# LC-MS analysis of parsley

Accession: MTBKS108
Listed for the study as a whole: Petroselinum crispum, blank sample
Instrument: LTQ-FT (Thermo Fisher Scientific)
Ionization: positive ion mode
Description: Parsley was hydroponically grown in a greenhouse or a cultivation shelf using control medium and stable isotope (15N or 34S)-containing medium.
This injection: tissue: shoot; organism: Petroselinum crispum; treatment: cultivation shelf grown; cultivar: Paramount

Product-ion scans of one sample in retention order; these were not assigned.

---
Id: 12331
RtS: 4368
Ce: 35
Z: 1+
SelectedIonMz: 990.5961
m_z: [398.251, 405.147, 467.858, 491.933, 495.074, 496.497, 632.392, 691.584, 705.346, 828.495, 844.639, 906.253, 922.273, 939.045, 954.355, 955.313, 965.493, 972.738]
rel: [27.8, 23.5, 26.0, 12.6, 16.8, 28.6, 21.8, 30.5, 22.4, 58.6, 25.4, 30.1, 100.0, 32.8, 18.0, 34.9, 24.0, 49.5]

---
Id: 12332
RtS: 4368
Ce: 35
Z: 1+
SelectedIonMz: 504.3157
m_z: [184.009, 264.085, 300.874, 307.305, 361.066, 366.315, 368.115, 400.044, 407.782, 417.388, 429.126, 431.309, 432.477, 445.542, 458.997, 477.373, 486.517, 487.436]
rel: [15.4, 15.3, 21.1, 22.2, 14.4, 19.4, 14.1, 35.0, 22.8, 18.9, 26.2, 48.7, 14.3, 19.5, 17.3, 29.9, 46.3, 100.0]

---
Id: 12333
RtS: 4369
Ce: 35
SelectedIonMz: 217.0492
m_z: [172.996, 188.985, 201.991]
rel: [13.5, 6.0, 100.0]

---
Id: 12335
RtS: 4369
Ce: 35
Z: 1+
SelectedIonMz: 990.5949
m_z: [405.402, 511.464, 614.575, 654.335, 693.647, 744.685, 805.794, 810.495, 828.132, 828.796, 837.473, 847.002, 856.127, 858.229, 869.325, 953.688, 972.369, 973.633]
rel: [12.0, 11.3, 9.3, 9.8, 12.0, 8.6, 18.7, 14.9, 21.2, 45.6, 37.6, 26.1, 12.2, 10.3, 15.1, 10.1, 100.0, 24.7]

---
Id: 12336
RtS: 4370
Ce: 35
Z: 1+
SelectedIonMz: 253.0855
m_z: [129.027, 151.052, 152.087, 167.126, 185.054, 207.206, 225.062, 226.167, 237.261, 238.076, 239.010]
rel: [10.3, 100.0, 21.6, 3.3, 4.3, 4.5, 8.0, 4.4, 3.3, 18.4, 6.9]

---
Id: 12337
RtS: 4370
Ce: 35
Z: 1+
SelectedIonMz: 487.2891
m_z: [233.206, 325.294, 326.243, 378.257, 379.858, 392.377, 395.309, 396.098, 410.392, 414.115, 434.297, 442.221, 443.770, 452.502, 453.548, 469.385, 470.367, 479.712]
rel: [10.0, 11.2, 7.4, 12.4, 7.6, 6.8, 20.9, 9.0, 9.2, 6.2, 10.5, 8.8, 5.6, 10.7, 4.9, 33.1, 100.0, 6.5]

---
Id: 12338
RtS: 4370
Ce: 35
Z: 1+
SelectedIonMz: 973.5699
m_z: [291.116, 325.236, 386.353, 464.326, 486.501, 562.603, 563.242, 575.635, 789.387, 808.577, 817.382, 847.638, 901.549, 923.251, 929.522, 937.775, 944.802, 955.382]
rel: [50.4, 28.7, 35.5, 26.4, 47.5, 29.4, 67.3, 37.4, 26.3, 47.2, 62.5, 88.5, 26.7, 32.7, 55.3, 35.3, 81.6, 100.0]

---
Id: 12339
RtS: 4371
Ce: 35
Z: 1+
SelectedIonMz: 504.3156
m_z: [277.343, 301.212, 303.195, 321.206, 333.370, 335.307, 338.923, 342.740, 395.329, 403.272, 421.335, 445.396, 459.290, 460.512, 461.300, 486.378, 487.178, 491.438]
rel: [31.2, 61.4, 37.0, 28.2, 31.6, 48.9, 29.6, 35.0, 42.4, 25.5, 27.4, 70.8, 68.0, 28.7, 27.2, 53.2, 100.0, 33.0]

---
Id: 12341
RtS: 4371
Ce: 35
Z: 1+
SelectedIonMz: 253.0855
m_z: [128.947, 151.016, 152.053, 179.052, 185.179, 197.131, 225.122, 238.083, 239.145, 251.128]
rel: [11.3, 100.0, 15.8, 3.3, 3.7, 5.1, 9.9, 18.2, 8.0, 3.2]

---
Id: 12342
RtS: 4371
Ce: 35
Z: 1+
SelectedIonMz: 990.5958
m_z: [356.111, 396.418, 467.286, 504.665, 677.743, 681.381, 737.393, 747.357, 810.542, 817.942, 825.664, 828.319, 830.911, 856.437, 858.213, 901.980, 971.798, 972.556]
rel: [14.5, 15.0, 38.2, 32.7, 33.3, 43.7, 22.0, 40.5, 34.8, 43.1, 30.1, 34.8, 40.3, 23.9, 38.1, 20.8, 100.0, 78.2]

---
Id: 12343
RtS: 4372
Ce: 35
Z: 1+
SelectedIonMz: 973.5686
m_z: [323.159, 359.096, 510.286, 636.425, 655.383, 667.367, 720.422, 749.041, 773.933, 787.473, 792.512, 848.473, 894.636, 905.360, 936.944, 954.946, 955.757, 965.409]
rel: [28.9, 26.2, 24.6, 51.8, 30.8, 41.2, 82.2, 34.4, 47.0, 34.2, 36.8, 44.5, 23.5, 45.0, 34.2, 52.3, 80.9, 100.0]

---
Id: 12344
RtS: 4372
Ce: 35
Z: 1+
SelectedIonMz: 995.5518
m_z: [507.205, 522.631, 600.064, 695.518, 741.606, 801.602, 815.407, 823.492, 829.939, 833.546, 843.506, 866.300, 870.931, 909.669, 922.661, 951.587, 958.518, 977.250]
rel: [66.8, 40.4, 22.7, 18.8, 28.9, 49.6, 27.6, 60.1, 25.2, 71.4, 64.1, 65.6, 100.0, 32.3, 56.6, 60.0, 25.9, 92.6]

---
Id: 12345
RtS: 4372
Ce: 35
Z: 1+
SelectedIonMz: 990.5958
m_z: [368.945, 374.456, 423.445, 425.406, 468.255, 496.594, 625.298, 719.508, 725.372, 748.548, 779.784, 786.042, 842.524, 879.624, 903.589, 954.994, 959.096, 969.439]
rel: [22.9, 15.4, 24.2, 29.7, 28.1, 34.6, 22.1, 15.1, 15.6, 17.6, 20.2, 23.4, 23.5, 27.3, 37.9, 18.7, 23.5, 100.0]

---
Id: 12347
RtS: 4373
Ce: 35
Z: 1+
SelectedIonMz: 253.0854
m_z: [129.054, 150.957, 151.947, 179.167, 185.077, 197.119, 225.040, 226.143, 238.019, 239.136]
rel: [8.3, 100.0, 13.9, 3.3, 3.6, 7.5, 8.2, 3.6, 17.8, 5.6]

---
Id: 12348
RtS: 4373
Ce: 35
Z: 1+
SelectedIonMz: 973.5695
m_z: [384.935, 469.332, 515.400, 567.174, 648.698, 649.624, 661.457, 730.144, 754.297, 794.385, 809.596, 810.949, 826.188, 871.920, 919.107, 931.015, 937.336, 955.244]
rel: [19.3, 26.0, 38.6, 11.0, 22.0, 20.9, 33.6, 22.5, 11.3, 15.8, 24.4, 13.1, 19.8, 14.4, 20.4, 16.1, 12.7, 100.0]

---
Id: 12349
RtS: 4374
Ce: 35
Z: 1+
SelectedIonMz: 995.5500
m_z: [367.322, 457.522, 496.435, 591.751, 663.226, 675.356, 694.049, 729.737, 759.118, 781.308, 833.447, 913.824, 915.488, 932.890, 945.732, 949.036, 952.843, 958.747]
rel: [45.8, 9.8, 50.6, 20.3, 15.1, 19.5, 9.8, 14.4, 31.4, 36.0, 33.0, 100.0, 16.3, 22.5, 10.8, 45.9, 36.0, 9.8]

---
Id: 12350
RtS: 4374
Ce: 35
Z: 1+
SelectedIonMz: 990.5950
m_z: [391.305, 399.399, 566.622, 576.946, 620.829, 673.326, 811.517, 829.438, 844.412, 845.900, 881.745, 916.440, 929.652, 945.535, 955.512, 961.461, 972.592, 973.561]
rel: [21.4, 23.9, 27.9, 22.5, 19.4, 62.0, 55.3, 26.9, 33.6, 37.5, 35.1, 27.5, 33.0, 21.3, 100.0, 57.1, 55.5, 89.0]

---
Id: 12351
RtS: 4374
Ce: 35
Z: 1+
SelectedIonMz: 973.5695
m_z: [389.376, 418.852, 523.587, 570.034, 632.539, 648.554, 661.242, 708.326, 731.225, 812.974, 827.555, 829.612, 845.727, 866.183, 882.080, 938.603, 941.835, 956.496]
rel: [27.7, 17.6, 26.2, 19.0, 16.7, 28.9, 26.6, 21.0, 47.3, 13.7, 21.6, 11.8, 22.0, 37.8, 38.2, 30.0, 25.8, 100.0]

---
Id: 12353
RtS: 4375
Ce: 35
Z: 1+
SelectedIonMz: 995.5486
m_z: [327.383, 519.337, 614.513, 671.412, 686.243, 733.208, 791.349, 815.868, 833.376, 855.301, 868.355, 877.388, 935.846, 940.896, 950.695, 951.663, 958.489, 977.611]
rel: [9.8, 8.5, 16.9, 15.5, 7.0, 4.9, 5.4, 5.6, 20.3, 5.3, 14.5, 31.8, 22.5, 18.2, 9.7, 19.1, 16.3, 100.0]

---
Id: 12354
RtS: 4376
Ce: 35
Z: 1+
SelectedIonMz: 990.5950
m_z: [373.414, 505.382, 539.166, 654.220, 678.393, 682.813, 697.402, 786.695, 800.047, 815.931, 827.400, 829.643, 831.697, 861.514, 927.558, 937.342, 944.780, 973.222]
rel: [22.9, 30.1, 8.8, 12.6, 9.5, 33.8, 15.0, 39.4, 12.2, 17.8, 22.9, 21.6, 35.3, 18.2, 26.6, 26.0, 68.8, 100.0]

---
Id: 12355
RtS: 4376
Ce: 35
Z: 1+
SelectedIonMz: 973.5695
m_z: [304.041, 337.311, 499.445, 524.240, 549.235, 570.367, 576.676, 682.433, 721.500, 780.441, 812.571, 845.153, 872.902, 873.580, 881.368, 919.838, 930.785, 939.416]
rel: [72.0, 70.9, 41.0, 43.7, 65.1, 100.0, 23.1, 36.5, 50.8, 68.2, 80.2, 25.2, 30.7, 44.7, 19.2, 33.0, 31.6, 26.0]

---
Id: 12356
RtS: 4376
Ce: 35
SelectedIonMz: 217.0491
m_z: [173.017, 189.008, 201.990]
rel: [12.7, 7.5, 100.0]

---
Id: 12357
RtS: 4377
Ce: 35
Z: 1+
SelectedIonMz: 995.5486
m_z: [597.606, 671.646, 683.641, 742.563, 754.530, 762.257, 784.223, 822.274, 837.563, 848.575, 852.047, 889.966, 925.917, 935.874, 952.955, 960.583, 977.714, 979.179]
rel: [15.9, 18.4, 15.9, 29.3, 25.3, 100.0, 17.6, 16.4, 21.4, 28.6, 20.7, 30.1, 25.0, 40.3, 49.2, 80.2, 14.6, 18.1]

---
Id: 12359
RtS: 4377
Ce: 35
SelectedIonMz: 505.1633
m_z: [184.022, 196.948, 253.047, 288.082, 289.281, 325.292, 347.155, 358.229, 406.327, 420.711, 444.071, 447.471, 459.084, 469.228, 477.210, 485.403, 487.586]
rel: [7.3, 4.7, 5.1, 3.9, 4.2, 28.4, 4.2, 3.5, 7.7, 10.4, 4.4, 3.6, 4.2, 100.0, 6.8, 5.3, 9.8]

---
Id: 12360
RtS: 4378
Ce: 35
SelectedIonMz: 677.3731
m_z: [204.027, 241.280, 255.259, 306.190, 325.397, 341.928, 370.758, 453.113, 522.348, 524.634, 528.686, 531.808, 543.411, 587.525, 590.358, 633.291, 641.508, 658.950]
rel: [11.7, 11.5, 11.8, 10.6, 15.7, 15.6, 11.9, 26.3, 22.9, 20.0, 17.4, 11.4, 69.2, 14.2, 22.1, 11.1, 26.3, 100.0]

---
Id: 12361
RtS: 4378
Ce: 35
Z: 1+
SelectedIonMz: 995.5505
m_z: [340.007, 541.145, 653.559, 659.800, 671.643, 685.517, 716.473, 720.851, 742.549, 744.153, 759.344, 862.623, 876.758, 908.719, 921.642, 935.129, 945.709, 978.088]
rel: [14.3, 16.9, 17.3, 18.2, 35.1, 14.1, 17.0, 14.1, 17.8, 24.9, 15.6, 24.4, 31.4, 17.0, 13.7, 25.5, 19.1, 100.0]

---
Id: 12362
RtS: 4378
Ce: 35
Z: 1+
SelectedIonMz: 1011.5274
m_z: [331.211, 433.498, 525.255, 672.824, 687.425, 702.662, 757.325, 801.545, 852.448, 853.787, 867.105, 930.749, 952.938, 964.719, 967.713, 978.037, 983.477, 992.990]
rel: [36.6, 19.5, 100.0, 41.6, 23.2, 27.1, 80.8, 35.5, 26.5, 56.4, 36.9, 25.4, 19.8, 25.7, 24.4, 83.2, 24.5, 44.4]

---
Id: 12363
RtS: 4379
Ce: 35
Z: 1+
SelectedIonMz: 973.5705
m_z: [427.422, 515.448, 585.425, 694.943, 729.710, 773.639, 790.229, 812.305, 814.029, 911.007, 930.330, 931.958, 936.425, 937.895, 942.748, 943.393, 955.825, 956.518]
rel: [26.7, 14.2, 47.7, 21.5, 22.3, 28.8, 14.4, 21.5, 26.7, 56.8, 12.4, 18.2, 14.8, 26.2, 29.1, 26.2, 26.0, 100.0]

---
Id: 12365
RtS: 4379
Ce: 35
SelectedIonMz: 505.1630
m_z: [184.022, 301.262, 307.146, 325.072, 335.386, 367.206, 406.196, 434.291, 444.147, 445.457, 447.353, 449.673, 459.564, 461.372, 469.426, 472.280, 486.257, 487.042]
rel: [19.0, 7.3, 9.7, 28.7, 12.7, 8.2, 7.8, 7.6, 6.9, 10.3, 9.7, 7.7, 10.3, 7.6, 100.0, 9.0, 59.6, 48.4]

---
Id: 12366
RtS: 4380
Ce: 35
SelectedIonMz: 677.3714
m_z: [432.531, 507.980, 513.362, 516.786, 520.978, 524.454, 541.086, 543.467, 544.209, 550.313, 556.213, 591.341, 617.481, 631.203, 641.526, 645.217, 647.570, 659.334]
rel: [27.0, 16.1, 35.4, 21.2, 20.1, 68.8, 17.8, 72.8, 18.2, 38.4, 21.9, 15.7, 19.1, 22.8, 29.0, 31.7, 18.8, 100.0]

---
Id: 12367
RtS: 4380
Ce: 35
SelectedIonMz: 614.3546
m_z: [344.258, 358.871, 362.244, 378.291, 465.519, 473.436, 491.380, 506.393, 525.259, 531.135, 533.783, 568.427, 576.874, 581.368, 589.416, 595.252, 596.263, 597.260]
rel: [14.8, 10.7, 26.9, 9.7, 8.4, 11.3, 13.8, 7.8, 12.8, 10.1, 9.8, 9.5, 11.4, 10.3, 8.4, 22.0, 100.0, 9.2]

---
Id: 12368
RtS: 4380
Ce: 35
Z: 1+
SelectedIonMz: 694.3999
m_z: [302.973, 353.263, 367.404, 385.151, 413.229, 440.958, 442.224, 514.230, 515.261, 521.747, 522.457, 532.438, 577.958, 581.533, 659.746, 664.298, 675.784, 676.521]
rel: [36.4, 100.0, 26.7, 53.8, 39.3, 31.3, 44.4, 31.0, 47.3, 91.8, 44.6, 29.1, 58.3, 28.2, 36.5, 30.3, 86.6, 99.8]

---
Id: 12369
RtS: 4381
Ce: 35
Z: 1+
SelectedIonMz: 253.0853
m_z: [105.091, 122.971, 128.964, 130.029, 131.023, 151.021, 151.988, 153.107, 153.990, 172.036, 183.164, 186.221, 226.216, 227.190, 238.037, 239.212, 240.172]
rel: [3.5, 8.1, 9.0, 15.0, 10.1, 96.2, 100.0, 48.2, 3.5, 4.3, 4.2, 4.5, 18.7, 6.9, 3.5, 27.2, 23.6]

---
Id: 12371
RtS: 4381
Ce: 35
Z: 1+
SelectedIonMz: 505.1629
m_z: [253.158, 274.980, 276.264, 307.263, 319.271, 325.156, 335.276, 341.238, 357.336, 366.228, 391.370, 417.329, 468.765, 469.389, 473.194, 477.338, 486.404, 487.187]
rel: [36.5, 6.4, 7.2, 13.1, 4.7, 35.5, 12.7, 10.5, 9.5, 6.7, 5.1, 4.6, 24.4, 100.0, 7.2, 9.7, 60.4, 70.2]

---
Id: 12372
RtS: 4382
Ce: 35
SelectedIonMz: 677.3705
m_z: [413.271, 425.114, 452.309, 479.344, 495.429, 505.433, 514.683, 515.337, 524.636, 543.415, 550.822, 565.371, 590.904, 622.758, 631.298, 633.446, 659.007, 659.649]
rel: [19.5, 46.5, 17.2, 19.1, 29.4, 25.6, 22.7, 20.5, 70.5, 69.3, 100.0, 23.2, 36.6, 22.3, 45.7, 20.2, 32.2, 65.6]

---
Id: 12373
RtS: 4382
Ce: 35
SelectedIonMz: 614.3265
m_z: [253.194, 269.075, 278.075, 343.269, 362.095, 367.095, 487.803, 493.299, 531.088, 544.251, 554.080, 567.255, 568.221, 569.177, 570.483, 595.535, 596.324, 597.343]
rel: [26.0, 20.7, 30.6, 22.1, 45.6, 23.4, 21.5, 24.5, 20.2, 23.2, 41.5, 21.8, 34.6, 21.4, 44.7, 100.0, 83.0, 20.6]

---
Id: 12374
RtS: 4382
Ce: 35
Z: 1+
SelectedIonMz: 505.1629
m_z: [263.268, 289.221, 307.292, 398.359, 425.270, 470.521, 487.399]
rel: [100.0, 3.1, 10.4, 3.9, 9.3, 3.0, 3.8]

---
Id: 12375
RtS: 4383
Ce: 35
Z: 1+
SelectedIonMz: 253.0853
m_z: [104.044, 129.047, 129.924, 151.091, 152.081, 153.048, 156.114, 170.113, 179.154, 180.097, 186.145, 211.041, 226.127, 227.226, 236.988, 238.093, 239.029, 240.119]
rel: [3.1, 10.3, 9.1, 84.9, 100.0, 28.0, 5.7, 7.6, 3.5, 6.8, 3.3, 3.1, 11.8, 3.4, 4.5, 5.5, 25.9, 16.7]

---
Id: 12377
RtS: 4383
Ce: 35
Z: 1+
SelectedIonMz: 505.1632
m_z: [263.169, 289.334, 307.356, 398.336, 425.276, 487.400, 488.340, 497.467]
rel: [100.0, 4.5, 9.5, 9.5, 11.8, 4.7, 5.0, 4.5]

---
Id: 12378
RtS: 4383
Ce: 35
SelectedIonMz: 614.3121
m_z: [295.119, 315.220, 339.276, 344.159, 362.105, 419.438, 431.101, 481.269, 525.206, 530.637, 531.376, 544.239, 569.543, 571.466, 582.449, 586.938, 595.656, 596.369]
rel: [26.6, 23.5, 23.2, 27.5, 96.8, 33.0, 23.7, 21.9, 41.6, 38.6, 41.8, 34.2, 22.9, 22.3, 74.8, 20.2, 87.8, 100.0]

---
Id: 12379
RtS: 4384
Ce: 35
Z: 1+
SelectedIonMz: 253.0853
m_z: [95.057, 129.023, 130.099, 151.000, 151.982, 152.992, 168.078, 180.024, 195.039, 208.154, 226.085, 227.129, 238.267, 239.129, 240.065]
rel: [3.0, 11.4, 11.2, 100.0, 78.0, 27.9, 3.2, 7.2, 3.3, 3.7, 18.1, 5.3, 5.0, 24.7, 7.8]

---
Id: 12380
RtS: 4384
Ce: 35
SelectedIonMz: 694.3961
m_z: [305.214, 353.420, 414.271, 441.059, 442.235, 506.393, 514.942, 551.464, 568.520, 577.409, 587.994, 606.344, 633.343, 650.511, 662.790, 670.460, 675.577, 676.489]
rel: [24.3, 68.7, 78.7, 45.5, 76.2, 24.6, 28.5, 42.7, 100.0, 50.0, 28.7, 34.9, 25.5, 36.7, 27.5, 42.6, 49.1, 62.4]

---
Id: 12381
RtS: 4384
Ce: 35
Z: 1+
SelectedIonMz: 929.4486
m_z: [394.347, 424.983, 462.117, 541.222, 600.474, 677.641, 757.728, 758.680, 759.551, 783.617, 790.773, 839.099, 876.026, 884.951, 897.310, 910.507, 911.236, 912.005]
rel: [17.1, 36.0, 26.3, 17.7, 20.4, 20.4, 25.8, 17.7, 17.2, 27.6, 23.1, 19.6, 30.7, 55.6, 31.7, 99.3, 100.0, 23.2]

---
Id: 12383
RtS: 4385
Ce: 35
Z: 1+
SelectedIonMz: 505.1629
m_z: [147.028, 253.124, 254.032, 263.270, 307.212, 344.279, 380.303, 398.318, 425.503, 487.389, 488.485]
rel: [3.5, 8.2, 5.1, 100.0, 11.2, 4.1, 7.0, 6.7, 13.1, 6.8, 5.6]

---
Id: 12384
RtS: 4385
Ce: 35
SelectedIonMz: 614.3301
m_z: [236.067, 263.254, 333.855, 344.327, 362.208, 487.442, 491.243, 531.003, 541.537, 544.215, 547.378, 553.758, 570.393, 576.605, 581.557, 595.473, 596.344, 597.842]
rel: [14.4, 16.8, 16.3, 34.4, 75.2, 14.2, 26.0, 22.4, 26.0, 48.2, 20.2, 23.0, 20.2, 31.5, 24.5, 75.5, 100.0, 22.7]

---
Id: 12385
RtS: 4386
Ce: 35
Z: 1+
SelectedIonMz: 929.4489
m_z: [315.265, 389.323, 541.055, 551.862, 643.317, 685.692, 693.724, 742.620, 798.200, 802.866, 813.482, 832.805, 840.873, 841.690, 870.734, 897.444, 910.357, 911.626]
rel: [23.2, 15.8, 33.6, 15.8, 24.6, 15.8, 23.3, 24.7, 23.7, 100.0, 25.0, 31.8, 18.2, 28.5, 31.6, 18.3, 52.1, 53.7]

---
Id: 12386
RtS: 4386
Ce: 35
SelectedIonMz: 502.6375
m_z: [241.939, 253.118, 254.185, 269.257, 283.730, 340.337, 351.164, 402.402, 412.410, 417.409, 439.140, 446.330, 455.087, 458.245, 466.368, 484.325, 485.244, 489.077]
rel: [13.8, 13.0, 13.4, 12.3, 15.4, 9.6, 8.5, 17.7, 9.7, 18.8, 13.1, 13.2, 8.3, 26.9, 13.3, 100.0, 37.5, 10.0]

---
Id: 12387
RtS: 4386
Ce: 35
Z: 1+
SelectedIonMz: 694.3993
m_z: [353.318, 389.031, 402.400, 413.365, 441.278, 442.409, 497.270, 549.391, 550.457, 560.215, 567.690, 568.664, 613.277, 638.649, 648.292, 657.870, 675.648, 676.488]
rel: [42.3, 24.3, 52.2, 43.1, 23.6, 36.9, 31.8, 44.5, 25.7, 29.9, 24.6, 70.4, 37.8, 31.2, 36.4, 24.3, 100.0, 97.9]

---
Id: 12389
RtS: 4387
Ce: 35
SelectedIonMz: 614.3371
m_z: [333.044, 344.050, 358.659, 361.292, 362.219, 451.865, 491.290, 521.317, 531.154, 544.547, 554.462, 567.386, 568.355, 578.743, 581.230, 595.491, 596.262, 597.303]
rel: [17.1, 28.0, 24.3, 26.5, 21.1, 17.7, 21.2, 13.9, 27.9, 16.2, 29.0, 20.9, 46.3, 25.5, 17.6, 70.4, 100.0, 24.1]

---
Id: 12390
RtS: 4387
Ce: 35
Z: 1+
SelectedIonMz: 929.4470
m_z: [381.333, 405.467, 501.339, 525.351, 528.659, 645.517, 676.012, 677.241, 735.389, 748.568, 787.216, 802.648, 827.515, 885.468, 907.625, 910.422, 911.307, 911.986]
rel: [17.5, 17.1, 15.8, 28.8, 16.4, 28.0, 20.6, 16.4, 16.6, 15.7, 22.4, 100.0, 19.5, 39.7, 15.4, 26.5, 37.2, 40.3]

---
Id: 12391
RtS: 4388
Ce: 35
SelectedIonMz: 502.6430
m_z: [250.190, 251.217, 253.240, 351.258, 353.315, 358.993, 368.442, 376.408, 377.256, 407.131, 419.326, 435.173, 439.365, 443.377, 469.401, 484.489, 485.356, 493.890]
rel: [17.5, 22.1, 27.3, 31.2, 18.9, 17.7, 17.3, 17.4, 21.1, 23.0, 29.5, 19.1, 15.6, 25.4, 14.9, 96.4, 100.0, 33.6]

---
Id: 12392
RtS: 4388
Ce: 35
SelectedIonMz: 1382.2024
m_z: [551.457, 612.581, 731.719, 1127.581, 1201.292, 1219.355, 1363.397]
rel: [37.3, 11.0, 100.0, 81.8, 99.1, 13.1, 44.7]

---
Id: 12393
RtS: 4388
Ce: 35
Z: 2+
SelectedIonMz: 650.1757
m_z: [398.039, 524.171, 603.992]
rel: [24.9, 100.0, 4.2]

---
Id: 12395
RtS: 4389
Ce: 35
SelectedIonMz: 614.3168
m_z: [253.209, 310.312, 344.157, 362.341, 413.903, 473.796, 487.785, 491.170, 531.352, 544.347, 552.386, 567.711, 568.365, 581.231, 595.662, 596.356, 597.207, 602.833]
rel: [18.2, 29.8, 25.8, 58.6, 13.5, 13.2, 39.9, 11.8, 12.9, 9.3, 10.0, 18.8, 11.4, 10.8, 82.0, 100.0, 16.8, 10.2]

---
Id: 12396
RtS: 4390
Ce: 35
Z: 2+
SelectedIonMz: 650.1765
m_z: [352.124, 398.138, 524.104, 604.010]
rel: [3.1, 20.9, 100.0, 3.6]

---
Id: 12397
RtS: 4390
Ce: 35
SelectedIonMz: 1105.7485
m_z: [587.654, 600.943, 619.566, 651.220, 733.468, 739.582, 750.723, 803.385, 813.280, 815.534, 853.166, 939.591, 946.161, 976.653, 1001.453, 1061.490, 1077.777, 1087.498]
rel: [24.0, 18.1, 41.5, 15.8, 30.2, 12.5, 38.6, 33.4, 50.7, 40.4, 20.8, 100.0, 82.4, 34.3, 55.3, 36.3, 27.8, 61.2]

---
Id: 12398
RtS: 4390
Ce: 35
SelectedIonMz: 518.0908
m_z: [253.046, 286.244, 289.121, 307.171, 325.224, 335.304, 371.213, 391.064, 391.695, 393.259, 399.240, 400.273, 401.373, 411.708, 443.235, 482.365, 499.497, 500.374]
rel: [4.8, 5.1, 4.7, 5.6, 8.1, 5.0, 8.4, 100.0, 58.5, 5.5, 18.8, 30.0, 8.5, 6.2, 5.3, 6.6, 28.5, 7.0]

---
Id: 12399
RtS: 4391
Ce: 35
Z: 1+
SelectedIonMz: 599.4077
m_z: [203.070, 209.174, 221.163, 233.104, 281.192, 311.177, 347.081, 364.441, 373.363, 377.362, 391.233, 441.397, 489.271, 493.266, 507.417, 563.464, 580.569, 581.472]
rel: [3.5, 5.2, 10.7, 3.9, 6.5, 3.5, 4.2, 5.1, 3.5, 5.8, 3.5, 8.5, 5.0, 4.2, 100.0, 9.9, 3.5, 35.4]

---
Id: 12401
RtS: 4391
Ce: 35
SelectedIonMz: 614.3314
m_z: [253.132, 314.807, 344.111, 361.295, 362.179, 480.004, 487.778, 531.349, 563.562, 567.946, 568.980, 578.555, 583.342, 585.732, 594.700, 595.517, 596.346, 597.169]
rel: [44.6, 21.1, 22.6, 57.3, 29.2, 22.8, 19.6, 26.6, 24.9, 30.3, 20.6, 24.6, 20.8, 42.8, 19.9, 80.8, 100.0, 38.5]

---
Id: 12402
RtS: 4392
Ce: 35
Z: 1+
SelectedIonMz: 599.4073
m_z: [203.144, 207.166, 209.156, 221.133, 237.259, 281.158, 299.292, 311.185, 347.241, 364.293, 377.401, 391.285, 441.517, 489.497, 507.415, 563.525, 581.500]
rel: [3.2, 3.1, 3.8, 12.9, 4.1, 6.5, 3.7, 3.3, 4.1, 3.5, 4.9, 3.4, 4.8, 3.4, 100.0, 8.0, 39.3]

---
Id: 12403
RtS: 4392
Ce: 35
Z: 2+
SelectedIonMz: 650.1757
m_z: [271.052, 398.002, 519.237, 524.203]
rel: [6.5, 10.0, 4.1, 100.0]

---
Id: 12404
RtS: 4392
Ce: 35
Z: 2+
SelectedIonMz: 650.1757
m_z: [397.530, 398.141, 524.074]
rel: [3.5, 18.0, 100.0]

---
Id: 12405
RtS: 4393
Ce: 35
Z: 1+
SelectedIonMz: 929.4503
m_z: [479.170, 511.530, 570.501, 600.265, 650.478, 678.472, 682.238, 693.150, 714.532, 753.602, 772.387, 788.638, 795.716, 803.668, 810.624, 861.556, 886.544, 911.628]
rel: [9.8, 10.1, 19.0, 11.9, 9.7, 18.0, 11.4, 23.3, 9.7, 12.4, 14.2, 11.0, 14.3, 100.0, 11.0, 16.0, 17.5, 51.7]

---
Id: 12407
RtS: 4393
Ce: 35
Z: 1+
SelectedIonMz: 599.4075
m_z: [207.252, 221.140, 225.166, 233.162, 259.237, 281.328, 299.294, 364.196, 377.252, 391.389, 423.423, 441.501, 489.391, 493.426, 507.447, 563.472, 581.510]
rel: [3.4, 12.7, 3.0, 3.3, 3.1, 3.4, 4.2, 5.1, 5.0, 5.6, 3.1, 5.0, 4.1, 4.5, 100.0, 5.6, 34.9]

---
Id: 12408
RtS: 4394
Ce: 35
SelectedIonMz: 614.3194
m_z: [251.152, 253.125, 343.978, 359.028, 361.057, 362.012, 414.270, 488.354, 515.246, 521.183, 531.365, 567.529, 568.359, 569.362, 570.311, 581.555, 595.515, 596.370]
rel: [10.7, 19.3, 20.2, 17.5, 15.3, 23.1, 18.4, 10.5, 13.5, 12.6, 12.2, 21.3, 43.7, 12.9, 14.0, 21.8, 60.3, 100.0]

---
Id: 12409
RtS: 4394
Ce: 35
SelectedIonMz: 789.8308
m_z: [289.144, 451.334, 480.268, 504.270, 525.596, 537.266, 600.531, 626.402, 627.468, 648.695, 655.089, 664.403, 709.207, 757.033, 757.846, 760.534, 771.163, 772.085]
rel: [21.3, 26.2, 29.7, 27.0, 24.7, 27.4, 23.5, 32.4, 32.8, 100.0, 22.3, 43.9, 40.3, 67.2, 22.3, 19.4, 59.0, 33.5]

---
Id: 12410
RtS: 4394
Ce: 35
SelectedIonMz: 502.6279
m_z: [217.051, 297.232, 335.306, 338.275, 349.221, 357.385, 358.271, 359.994, 376.296, 429.289, 431.091, 443.147, 444.483, 456.127, 460.395, 467.271, 484.450, 485.491]
rel: [15.1, 16.5, 17.7, 20.9, 17.5, 12.9, 15.2, 15.7, 24.1, 16.5, 17.5, 19.4, 17.0, 18.0, 17.6, 22.4, 100.0, 82.2]

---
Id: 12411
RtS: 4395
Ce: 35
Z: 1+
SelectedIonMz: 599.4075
m_z: [209.144, 221.101, 233.234, 281.208, 359.266, 364.317, 373.223, 377.337, 391.308, 415.346, 441.273, 489.441, 493.448, 507.423, 508.389, 563.518, 581.472, 582.560]
rel: [4.3, 19.8, 3.8, 7.8, 4.4, 5.4, 4.1, 4.4, 7.2, 4.9, 8.2, 5.4, 4.0, 100.0, 37.9, 7.3, 49.1, 18.8]

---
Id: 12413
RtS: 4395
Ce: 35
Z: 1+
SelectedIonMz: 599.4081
m_z: [209.161, 221.104, 233.170, 281.296, 299.274, 359.396, 364.307, 365.286, 373.306, 377.383, 415.305, 441.360, 489.435, 507.411, 508.517, 563.506, 581.451, 582.611]
rel: [3.6, 13.8, 4.5, 7.1, 4.4, 3.6, 4.6, 4.2, 3.6, 5.0, 4.6, 8.6, 3.7, 100.0, 24.9, 6.8, 41.0, 13.4]

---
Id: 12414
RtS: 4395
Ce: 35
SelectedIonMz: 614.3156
m_z: [253.090, 307.163, 344.186, 360.982, 362.252, 384.172, 437.514, 441.455, 487.483, 491.207, 554.275, 568.323, 570.445, 571.261, 577.791, 595.464, 596.299, 597.111]
rel: [21.5, 18.2, 14.8, 44.2, 98.7, 17.1, 14.9, 19.6, 76.2, 23.0, 21.5, 48.3, 24.5, 30.8, 21.4, 100.0, 96.1, 24.2]

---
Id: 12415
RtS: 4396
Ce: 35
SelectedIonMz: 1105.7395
m_z: [564.541, 648.756, 662.289, 695.553, 780.967, 852.757, 860.209, 861.779, 893.251, 895.623, 943.296, 943.943, 959.014, 979.812, 1022.702, 1059.480, 1087.195, 1087.837]
rel: [14.4, 29.7, 26.8, 26.7, 20.9, 43.4, 44.4, 37.5, 32.7, 23.2, 28.5, 29.8, 23.6, 46.4, 100.0, 20.1, 60.5, 12.1]

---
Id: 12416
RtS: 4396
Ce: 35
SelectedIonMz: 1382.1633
m_z: [731.462, 763.171, 865.959, 1171.521, 1366.665]
rel: [18.6, 51.4, 47.6, 77.0, 100.0]

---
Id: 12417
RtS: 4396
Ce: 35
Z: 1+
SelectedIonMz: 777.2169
m_z: [361.291, 506.878, 524.283, 524.994, 543.590, 548.353, 552.404, 593.297, 623.265, 627.162, 641.970, 697.228, 702.528, 703.451, 731.301, 748.762, 759.006, 760.088]
rel: [19.8, 18.9, 13.9, 92.1, 17.6, 17.8, 37.7, 28.3, 20.4, 13.7, 14.7, 19.4, 15.1, 16.5, 27.0, 19.8, 100.0, 22.5]

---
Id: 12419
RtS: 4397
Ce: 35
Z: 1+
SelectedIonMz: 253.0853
m_z: [129.036, 151.029, 152.027, 197.057, 225.135, 238.134]
rel: [16.6, 100.0, 5.8, 4.4, 8.5, 18.2]
